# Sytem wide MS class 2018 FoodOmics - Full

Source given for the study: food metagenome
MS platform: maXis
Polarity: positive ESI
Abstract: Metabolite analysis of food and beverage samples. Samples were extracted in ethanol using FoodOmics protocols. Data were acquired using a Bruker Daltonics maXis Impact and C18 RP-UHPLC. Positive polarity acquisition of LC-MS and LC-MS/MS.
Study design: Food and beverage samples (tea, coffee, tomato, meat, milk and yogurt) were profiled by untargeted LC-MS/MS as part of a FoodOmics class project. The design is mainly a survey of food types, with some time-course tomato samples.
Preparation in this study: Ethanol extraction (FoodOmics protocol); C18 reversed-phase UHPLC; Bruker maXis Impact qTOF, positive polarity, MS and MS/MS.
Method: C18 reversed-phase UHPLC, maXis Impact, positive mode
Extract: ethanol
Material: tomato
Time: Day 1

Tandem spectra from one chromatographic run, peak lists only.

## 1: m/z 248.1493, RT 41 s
117.0344 (135), 134.0842 (78), 135.0444 (369), 145.0279 (97), 163.0391 (999), 186.0540 (94)

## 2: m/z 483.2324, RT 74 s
137.0615 (118), 144.0814 (999), 145.0841 (99), 161.1081 (116), 162.0218 (52), 179.0490 (67), 181.0855 (70), 308.0897 (61)

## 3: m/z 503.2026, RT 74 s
110.0709 (37), 144.0807 (999), 145.0858 (147), 161.1081 (154)

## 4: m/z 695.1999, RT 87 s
351.1058 (999), 352.1079 (113), 365.0850 (72), 367.0737 (594), 368.0760 (128), 368.0989 (131), 369.0730 (47), 373.1873 (45), 385.0822 (115), 470.2300 (71)

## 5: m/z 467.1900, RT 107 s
135.0813 (39), 185.0424 (77), 287.1116 (176), 449.1740 (39), 467.1921 (999)

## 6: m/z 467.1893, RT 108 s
185.0432 (45), 287.1085 (159), 305.1566 (61), 449.1823 (65), 467.1950 (999)

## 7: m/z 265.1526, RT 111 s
89.0382 (41), 117.0335 (255), 123.0436 (65), 134.0354 (38), 145.0285 (952), 146.0324 (66), 149.0600 (230), 177.0548 (999), 178.0582 (71)

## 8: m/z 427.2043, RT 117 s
145.0284 (175), 149.0573 (52), 161.0965 (44), 163.0395 (162), 167.1168 (58), 175.0742 (39), 177.0546 (999), 178.0564 (134), 198.1113 (47), 209.1146 (43), 216.1207 (88), 219.0076 (41), 237.0287 (58), 247.1316 (69), 248.1253 (43), 265.1445 (80), 266.0988 (54), 343.1633 (181)

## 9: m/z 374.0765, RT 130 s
117.0332 (58), 135.0432 (223), 145.0276 (121), 163.0386 (999), 164.0447 (57), 255.0159 (52), 273.0285 (65)

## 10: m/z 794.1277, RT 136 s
144.0805 (999), 145.0825 (145), 173.1079 (737), 174.1109 (172), 381.1151 (40), 397.0766 (57), 399.0624 (40), 403.0986 (86), 622.0311 (330), 623.0220 (43)

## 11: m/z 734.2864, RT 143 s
137.0595 (209), 145.0501 (60), 179.0705 (235), 180.0839 (53), 197.0809 (154), 376.1604 (90), 378.1036 (31), 381.1169 (999), 382.1202 (59), 397.0814 (60)

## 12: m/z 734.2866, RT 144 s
137.0595 (199), 145.0502 (53), 179.0707 (225), 180.0816 (43), 197.0826 (160), 376.1605 (92), 378.1069 (31), 381.1152 (999), 382.1213 (51), 397.0802 (50)

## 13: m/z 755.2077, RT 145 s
127.0362 (40), 129.0551 (202), 271.0483 (107), 355.1029 (101), 377.1080 (103), 378.1102 (45), 381.1138 (94), 382.1219 (43), 395.1372 (63), 397.0808 (907), 398.0855 (195), 399.0900 (999), 400.0934 (208), 401.0925 (41), 403.0999 (53), 415.0929 (220)

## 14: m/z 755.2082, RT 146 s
129.0537 (115), 271.0451 (92), 355.0987 (158), 377.1091 (114), 381.1207 (171), 395.1255 (49), 397.0822 (999), 398.0872 (233), 399.0907 (969), 400.0907 (209), 403.0963 (73), 415.0920 (200)

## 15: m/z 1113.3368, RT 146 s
381.1172 (55), 397.0801 (999), 398.0851 (238), 403.0999 (194), 415.0919 (194), 755.2062 (502), 756.2065 (239), 757.2014 (48)

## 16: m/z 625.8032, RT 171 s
306.1804 (33), 357.1770 (50), 379.1027 (47), 385.2209 (34), 393.9734 (43), 455.9868 (42), 477.9893 (68), 478.9938 (39), 498.3086 (74), 540.0069 (128), 541.0060 (100), 558.0129 (57), 559.0251 (34), 622.0287 (547), 623.0316 (999), 624.0318 (181)

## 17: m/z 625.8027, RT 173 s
331.9532 (33), 357.1768 (34), 373.1819 (39), 379.0999 (112), 385.2187 (33), 393.9706 (43), 413.9732 (45), 475.9918 (41), 477.9881 (65), 478.9940 (30), 498.3051 (34), 540.0046 (136), 541.0101 (105), 558.0138 (67), 559.0231 (37), 622.0287 (646), 623.0313 (999), 624.0331 (206)

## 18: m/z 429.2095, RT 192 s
86.0962 (69), 110.0716 (123), 129.1047 (95), 147.0480 (58), 163.0397 (73), 212.0996 (72), 213.0887 (74), 223.1464 (54), 230.1124 (52), 265.1074 (93), 269.1421 (79), 273.0986 (51), 303.1110 (64), 411.1988 (144), 412.2085 (60), 429.2112 (999)

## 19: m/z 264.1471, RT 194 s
72.0815 (242), 98.0599 (576), 137.0586 (295), 147.0436 (310), 173.0608 (301), 177.0703 (271), 189.0566 (245), 194.0728 (363), 201.0562 (830), 205.0650 (872), 221.0589 (310), 222.0674 (724), 233.0597 (999), 234.0677 (381), 237.0908 (581), 249.0558 (257), 250.0629 (840), 251.0675 (249)

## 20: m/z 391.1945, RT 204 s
120.0821 (20), 159.1008 (8), 175.1085 (8), 229.1419 (105), 230.1450 (9), 345.1484 (8), 391.1939 (999)

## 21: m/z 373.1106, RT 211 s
91.0536 (88), 97.0269 (74), 109.0305 (47), 145.0486 (49), 147.0427 (65), 153.0197 (108), 167.0348 (105), 185.0454 (48), 202.1075 (50), 237.0290 (69), 271.0427 (327), 327.0739 (55), 329.1243 (78), 371.1667 (999), 373.1104 (206)

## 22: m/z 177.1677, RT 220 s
81.0339 (164), 84.0815 (889), 85.0877 (46), 105.0730 (45), 112.1127 (999), 113.1153 (65), 129.1396 (226)

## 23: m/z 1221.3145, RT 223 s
303.0504 (999), 304.0538 (153), 465.1034 (162), 466.1061 (37)

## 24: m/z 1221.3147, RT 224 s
303.0504 (999), 304.0540 (180), 465.1029 (149)

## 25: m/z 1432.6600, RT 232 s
145.0487 (19), 163.0624 (14), 273.2182 (10), 295.1038 (10), 325.1147 (13), 472.3432 (9), 814.4660 (10), 1030.5179 (21), 1031.5406 (13), 1048.5242 (9), 1049.5413 (11), 1090.5450 (37), 1091.5566 (11), 1372.6382 (93), 1373.6445 (55), 1374.6470 (20), 1430.6385 (21), 1432.6610 (999)

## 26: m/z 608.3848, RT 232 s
161.1326 (40), 255.2108 (190), 273.2219 (42), 303.0505 (53), 435.2757 (111), 545.3487 (47), 574.3740 (33), 592.3853 (999), 593.3890 (272), 594.3911 (60)

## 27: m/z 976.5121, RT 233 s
163.0386 (194), 255.2107 (32), 435.2746 (36), 574.3762 (82), 575.3737 (38), 592.3833 (64), 593.3947 (34), 634.3931 (75), 652.4099 (38), 653.4122 (36), 754.4471 (32), 814.4658 (39), 914.4707 (35), 916.4932 (220), 917.4974 (114), 918.5048 (56), 974.4930 (102), 976.5111 (999)

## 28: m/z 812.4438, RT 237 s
255.2109 (66), 435.2748 (72), 545.3470 (77), 572.3580 (120), 574.3742 (250), 575.3775 (79), 590.3699 (124), 591.3748 (57), 592.3851 (218), 593.3885 (74), 634.3957 (153), 652.4059 (69), 752.4228 (392), 753.4261 (189), 754.4380 (999), 755.4420 (367), 756.4460 (72), 812.4438 (386)

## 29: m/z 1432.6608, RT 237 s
652.4059 (37), 1030.5258 (54), 1048.5377 (37), 1090.5411 (67), 1210.5858 (139), 1211.5879 (95), 1212.5861 (38), 1268.5911 (72), 1269.5967 (44), 1270.6060 (981), 1271.6101 (688), 1272.6078 (246), 1273.6089 (74), 1300.6217 (78), 1301.6327 (56), 1372.6421 (80), 1373.6337 (60), 1432.6592 (999)

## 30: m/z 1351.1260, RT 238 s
1030.5166 (33), 1032.5328 (49), 1091.5482 (35), 1210.5890 (167), 1211.5941 (104), 1212.5914 (39), 1270.6078 (999), 1271.6115 (658), 1272.6118 (254), 1273.6152 (78)

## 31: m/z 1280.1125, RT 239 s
1030.5248 (37), 1090.5441 (42), 1210.5856 (222), 1211.5900 (142), 1212.5939 (57), 1270.6074 (999), 1271.6105 (689), 1272.6127 (284), 1273.6141 (92)

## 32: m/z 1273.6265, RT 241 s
1030.5297 (51), 1048.5414 (37), 1090.5515 (48), 1210.5956 (256), 1211.5986 (160), 1212.6010 (62), 1270.6169 (999), 1271.6200 (675), 1273.6260 (76)

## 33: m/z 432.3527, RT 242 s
147.1197 (38), 149.0975 (34), 161.1344 (204), 255.2142 (191), 256.2175 (40), 273.2249 (523), 274.2275 (113), 385.3141 (48), 414.3419 (999), 415.3446 (300), 416.3476 (44), 432.3533 (120)

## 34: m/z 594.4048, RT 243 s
147.1179 (32), 149.0973 (33), 161.1337 (92), 255.2131 (353), 256.2161 (79), 273.2234 (64), 435.2776 (225), 436.2820 (70), 574.3787 (41), 576.3943 (999), 577.3967 (428), 578.3968 (76), 594.4044 (207)

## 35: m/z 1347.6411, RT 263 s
163.0603 (38), 273.2216 (65), 295.1025 (70), 325.1133 (43), 399.3258 (35), 413.3052 (37), 415.3211 (999), 416.3250 (304), 417.3352 (208), 418.3391 (56), 577.3737 (157), 578.3771 (59), 579.3890 (61)

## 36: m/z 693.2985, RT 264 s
115.0393 (302), 127.0382 (240), 145.0480 (330), 374.1841 (320), 383.1905 (373), 397.3102 (318), 404.1963 (360), 464.2172 (650), 464.7205 (333), 528.2564 (271), 536.2397 (273), 555.1228 (286), 573.1360 (266), 577.3767 (257), 626.2679 (708), 626.7692 (427), 627.2748 (388), 693.2977 (999)

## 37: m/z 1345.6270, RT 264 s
163.0602 (45), 273.2218 (31), 295.1025 (66), 325.1138 (34), 401.3418 (40), 415.3213 (999), 416.3245 (285), 417.3328 (93), 577.3737 (157), 578.3784 (55)

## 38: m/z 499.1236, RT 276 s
89.0391 (40), 135.0424 (118), 136.0524 (31), 145.0279 (108), 146.0313 (47), 163.0396 (999), 164.0438 (117), 319.0799 (34), 413.2128 (32), 455.2237 (143)

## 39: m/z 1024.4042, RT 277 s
120.0826 (297), 129.0655 (292), 136.0741 (573), 155.0775 (217), 163.0382 (311), 175.1090 (220), 212.1009 (364), 233.1340 (217), 240.0987 (999), 403.1692 (431)

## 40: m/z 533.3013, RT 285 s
85.0275 (337), 115.0409 (223), 145.0489 (384), 147.1127 (270), 161.1299 (330), 255.2131 (568), 256.2123 (213), 273.2226 (641), 285.0781 (249), 373.2141 (252), 412.3150 (714), 413.3221 (267), 430.3654 (944), 431.3650 (288), 435.2770 (226), 457.2072 (550), 526.7740 (999), 527.2839 (288)

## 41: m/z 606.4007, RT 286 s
140.1070 (580), 141.1086 (101), 145.0515 (105), 145.1018 (57), 147.1156 (83), 153.0206 (60), 161.1317 (223), 163.1134 (58), 255.2116 (999), 256.2168 (178), 273.2229 (93), 412.3318 (65), 435.2724 (368), 436.2797 (161), 546.3846 (105), 574.3779 (720), 575.3749 (226), 603.3008 (65)

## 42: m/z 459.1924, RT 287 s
127.0361 (41), 144.0826 (71), 153.0172 (36), 179.0345 (999), 180.0375 (60), 197.0439 (70), 299.0909 (350), 300.0924 (120), 365.0564 (40), 413.2194 (48)

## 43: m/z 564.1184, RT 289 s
147.0426 (260), 153.0186 (262), 154.0217 (44), 273.0759 (999), 274.0796 (190), 295.0572 (100), 305.0353 (49), 306.0359 (35), 311.0237 (102), 323.0447 (42), 329.0335 (250), 330.0349 (51), 347.0449 (426), 348.0475 (49), 365.0556 (361), 366.0552 (74), 541.0854 (36), 559.0891 (50)

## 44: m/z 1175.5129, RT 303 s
86.0973 (365), 116.0709 (999), 136.0751 (326), 143.1168 (210), 171.1145 (89), 187.1446 (100), 194.1168 (214), 229.1550 (465), 230.1424 (90), 1153.2510 (88), 1153.4972 (97), 1156.0035 (126), 1156.2540 (116), 1156.5035 (130), 1160.5028 (146), 1160.7546 (167), 1161.0024 (198), 1161.2562 (104)

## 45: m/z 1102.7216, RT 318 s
86.0973 (408), 116.0708 (999), 136.0744 (572), 137.0776 (91), 143.1185 (532), 171.1119 (216), 187.1437 (217), 211.1813 (166), 215.1425 (92), 229.1543 (309), 272.1628 (161), 1074.2076 (129), 1078.4788 (113), 1098.7285 (132), 1098.9744 (161), 1099.2213 (242), 1099.4865 (172), 1102.7219 (304)

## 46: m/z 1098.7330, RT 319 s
86.0966 (480), 116.0714 (999), 117.0748 (122), 129.1011 (89), 136.0752 (428), 143.1172 (348), 171.1138 (95), 187.1448 (140), 229.1534 (259), 247.1103 (84), 254.1500 (142), 272.1628 (128), 1065.4712 (81), 1094.4873 (245), 1094.7423 (235), 1094.9888 (100), 1095.2489 (87), 1098.7328 (185)

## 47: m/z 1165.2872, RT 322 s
86.0973 (682), 116.0714 (445), 136.0748 (100), 143.1182 (144), 171.1115 (68), 187.1410 (78), 199.1810 (999), 200.1834 (163), 227.1756 (459), 228.1779 (69), 229.1539 (171), 272.1613 (90), 284.1962 (199), 369.2854 (89), 1135.0066 (72), 1135.2620 (93), 1163.5367 (139), 1163.7803 (329)

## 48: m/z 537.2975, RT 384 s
86.0967 (86), 135.1179 (34), 146.9820 (999), 161.1317 (35), 164.9935 (47), 184.0737 (31), 335.2574 (672), 336.2621 (122), 357.2408 (52), 481.2319 (507), 482.2386 (102)

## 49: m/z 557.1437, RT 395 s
147.0421 (51), 153.0164 (76), 165.0183 (999), 166.0229 (107), 183.0311 (139), 273.0775 (303), 285.0774 (458)

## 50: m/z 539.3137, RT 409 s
86.0980 (34), 104.1077 (304), 146.9820 (211), 337.2770 (145), 439.2246 (31), 483.2488 (999), 484.2466 (126), 537.3038 (54)

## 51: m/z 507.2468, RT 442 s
124.9377 (80), 142.9484 (19), 170.9799 (406), 227.0042 (110), 245.0186 (28), 325.2103 (73), 461.2035 (97), 462.2011 (45), 479.2148 (18), 505.3148 (36), 507.2458 (999)

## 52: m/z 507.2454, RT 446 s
124.9378 (210), 170.9786 (536), 188.9882 (37), 227.0055 (91), 245.0151 (59), 325.2113 (90), 461.2028 (170), 462.2041 (75), 505.3145 (245), 507.2456 (999)

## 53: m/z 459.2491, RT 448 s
95.0878 (103), 98.9812 (189), 109.1011 (102), 127.0162 (182), 133.1035 (41), 147.1156 (54), 148.9964 (90), 155.0102 (366), 161.1365 (41), 183.0413 (322), 201.0546 (113), 263.2367 (68), 311.2585 (83), 337.2732 (999), 338.2767 (79)

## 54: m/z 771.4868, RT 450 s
304.2641 (70), 507.2414 (31), 771.4866 (999)

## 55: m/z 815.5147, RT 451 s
507.2497 (32), 815.5123 (999)

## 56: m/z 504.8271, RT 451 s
165.0908 (248), 170.9796 (999), 247.2064 (346), 461.2062 (706)

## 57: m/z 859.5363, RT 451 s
507.2443 (93), 508.2472 (33), 859.5383 (999)

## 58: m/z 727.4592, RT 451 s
507.2459 (30), 727.4590 (999)

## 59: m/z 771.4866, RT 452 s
304.2632 (45), 508.2545 (9), 751.5046 (10), 771.4856 (999)

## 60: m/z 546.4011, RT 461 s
121.0618 (739), 133.0881 (936), 184.0721 (999), 247.2131 (560), 291.2357 (508), 335.2593 (445), 375.2513 (519), 403.2293 (502)

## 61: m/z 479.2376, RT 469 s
263.1246 (70), 437.2045 (48), 477.3187 (999)

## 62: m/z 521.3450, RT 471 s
433.1504 (31), 519.2643 (999), 521.3464 (597)

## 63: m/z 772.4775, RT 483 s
137.0589 (213), 231.1745 (162), 249.1850 (244), 277.1806 (999), 278.1821 (189), 287.1095 (160), 337.2745 (244), 338.2742 (103), 351.2188 (246), 352.2186 (88), 613.4465 (752), 614.4513 (671), 615.4501 (112), 631.4584 (343), 632.4567 (202), 715.3876 (637), 716.3918 (215), 772.4773 (116)

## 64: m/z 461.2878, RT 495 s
201.1637 (32), 223.0639 (156), 225.0431 (177), 281.0501 (68), 299.0621 (172), 300.0661 (37), 337.2713 (41), 423.3621 (42), 461.2880 (999)

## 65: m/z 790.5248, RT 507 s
184.0734 (999), 185.0782 (101), 790.5181 (215)

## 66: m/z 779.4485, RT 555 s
198.8632 (58), 254.8240 (60), 317.1736 (67), 373.1995 (110), 467.2527 (62), 635.4282 (55), 653.4392 (866), 654.4464 (456), 655.4417 (83), 671.4473 (60), 672.4398 (78), 776.5590 (78), 779.4468 (999)

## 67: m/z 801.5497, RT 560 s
184.0732 (72), 801.5488 (999)

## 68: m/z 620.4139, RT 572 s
289.9436 (93), 331.9539 (91), 333.9532 (60), 353.9532 (68), 393.9712 (142), 413.9796 (131), 415.9720 (171), 455.9863 (253), 457.9831 (56), 475.9921 (245), 477.9910 (440), 494.0037 (59), 497.4175 (70), 540.0060 (999), 541.0060 (115), 558.0127 (318), 559.0206 (48), 620.4121 (180)

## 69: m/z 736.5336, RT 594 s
277.1772 (17), 736.5330 (999)

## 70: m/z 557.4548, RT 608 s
184.8896 (66), 242.8443 (27), 511.4132 (29), 557.4535 (999)

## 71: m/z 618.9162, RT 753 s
152.9654 (277), 475.9903 (280), 477.9943 (619), 540.0056 (999), 558.0190 (501), 615.5821 (498)

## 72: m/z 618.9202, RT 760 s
216.9184 (211), 393.9745 (228), 477.9942 (316), 540.0064 (999), 615.5773 (449), 616.5839 (344)

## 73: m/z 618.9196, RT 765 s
195.9684 (247), 368.9615 (146), 475.9944 (274), 477.9851 (184), 540.0054 (999), 558.0151 (326), 615.5771 (397), 616.5927 (230)
